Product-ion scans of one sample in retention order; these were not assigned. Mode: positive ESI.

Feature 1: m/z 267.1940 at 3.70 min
strong (>30%): 267.1942
medium (5-30%): 80.9480 81.0700 95.0856 109.0651 109.1015 111.0803 113.0600 121.1015 123.0807 125.0965 137.0966 144.9184 145.1015 163.1122 183.0928 184.0056 184.1004 185.1075 195.1002
weak (<5%): 52.9252 83.0042

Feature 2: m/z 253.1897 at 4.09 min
strong (>30%): 55.0548 57.0704 60.0449 69.0703 73.0399 83.0858 95.0858 97.0649 97.1011 109.1014 113.0714 123.0807 137.0967 212.2377 218.0636 253.1897
medium (5-30%): 83.8852 190.1445 202.1522

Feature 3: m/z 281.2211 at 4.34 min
strong (>30%): 281.2204
medium (5-30%): 82.9452 95.0857 109.1016 123.0807 123.1174 209.1174 225.1020
weak (<5%): 56.0156 56.9263 57.0704 59.0746 78.9289 81.0702 84.0810 184.1133 207.0135 237.9992 239.1189

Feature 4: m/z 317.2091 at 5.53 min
strong (>30%): 317.2088
medium (5-30%): 90.9767 91.8901 123.0809 123.1169 172.1728
weak (<5%): 83.0859 164.1602 174.8955 311.2507

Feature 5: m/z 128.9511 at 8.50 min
strong (>30%): 87.0042 113.9639
medium (5-30%): 77.9990 86.0065 96.0094 111.9686

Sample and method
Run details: blank injection
